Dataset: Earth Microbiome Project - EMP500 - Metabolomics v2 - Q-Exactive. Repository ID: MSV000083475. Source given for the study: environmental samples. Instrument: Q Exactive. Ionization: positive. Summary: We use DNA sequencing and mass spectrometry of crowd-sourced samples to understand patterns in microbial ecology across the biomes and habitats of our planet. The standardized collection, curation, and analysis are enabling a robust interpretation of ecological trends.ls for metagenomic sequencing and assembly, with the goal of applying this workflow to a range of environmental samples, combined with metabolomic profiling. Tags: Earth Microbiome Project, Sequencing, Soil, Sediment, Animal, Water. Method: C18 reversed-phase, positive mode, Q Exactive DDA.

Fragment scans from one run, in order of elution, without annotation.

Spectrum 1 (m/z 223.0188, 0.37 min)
mz_array = np.array([62.9821, 107.0103, 120.9872, 165.0137, 205.0083, 223.0190])
intensity_array = np.array([47, 25, 100, 4, 48, 56])

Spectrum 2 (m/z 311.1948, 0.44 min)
mz_array = np.array([70.0653, 154.0839, 180.0995, 213.1242, 214.1262, 311.1934])
intensity_array = np.array([4, 43, 100, 4, 6, 11])

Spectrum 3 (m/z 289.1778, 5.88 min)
mz_array = np.array([90.0355, 90.9767, 108.9518, 126.9723, 220.9349, 289.1753])
intensity_array = np.array([4, 61, 5, 4, 18, 100])

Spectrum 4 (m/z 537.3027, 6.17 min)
mz_array = np.array([50.9630, 69.0696, 89.0600, 107.0851, 109.1020, 121.1012, 164.1521, 204.1911, 456.4776, 491.8599, 537.3027])
intensity_array = np.array([5, 6, 12, 8, 8, 10, 8, 6, 7, 8, 100])

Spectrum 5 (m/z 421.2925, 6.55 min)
mz_array = np.array([134.9424, 146.9817, 203.0440, 221.0548, 321.1437, 417.9350, 421.2923])
intensity_array = np.array([4, 100, 17, 27, 64, 5, 46])

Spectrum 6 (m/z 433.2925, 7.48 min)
mz_array = np.array([134.9813, 369.1942, 369.2398, 401.2645, 433.2881])
intensity_array = np.array([6, 8, 100, 32, 40])

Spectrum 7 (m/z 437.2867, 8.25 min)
mz_array = np.array([90.9769, 184.9651, 301.2111, 437.2867])
intensity_array = np.array([8, 6, 20, 100])

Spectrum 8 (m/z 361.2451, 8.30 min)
mz_array = np.array([57.0703, 71.0857, 104.9679, 122.9786, 206.7674, 345.3917, 361.2444])
intensity_array = np.array([12, 3, 13, 11, 3, 4, 100])

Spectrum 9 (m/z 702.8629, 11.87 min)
mz_array = np.array([90.9766, 117.1247, 158.9638, 226.9513, 362.9255, 369.6711])
intensity_array = np.array([49, 5, 64, 100, 13, 4])

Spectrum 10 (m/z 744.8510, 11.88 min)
mz_array = np.array([64.9777, 75.0630, 90.9765, 103.0157, 195.0624, 200.9520, 226.9529, 274.1995, 306.0939, 336.9272, 404.9157, 448.2631, 563.0811, 694.1895])
intensity_array = np.array([48, 4, 5, 4, 5, 100, 5, 5, 4, 22, 6, 5, 5, 5])

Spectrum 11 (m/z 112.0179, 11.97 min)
mz_array = np.array([70.9421, 88.0043, 88.9524, 89.0019, 98.0072, 106.9629])
intensity_array = np.array([90, 6, 66, 100, 42, 17])

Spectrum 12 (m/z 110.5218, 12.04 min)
mz_array = np.array([72.9373, 77.9989, 87.0041, 88.0041, 90.9476, 96.0092, 97.0095])
intensity_array = np.array([4, 19, 100, 15, 5, 5, 6])

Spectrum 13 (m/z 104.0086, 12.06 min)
mz_array = np.array([60.9869, 62.9295, 78.9972, 97.0076, 99.0033])
intensity_array = np.array([6, 53, 14, 100, 8])

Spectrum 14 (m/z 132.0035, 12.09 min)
mz_array = np.array([62.9295, 72.9374, 73.0286, 88.0043, 89.0020, 90.9033, 90.9477, 97.0094, 98.0073, 99.0033, 108.9138, 108.9583, 113.9637, 115.9639, 121.9662, 122.0192])
intensity_array = np.array([40, 100, 4, 34, 15, 30, 70, 17, 8, 26, 4, 20, 65, 7, 31, 51])
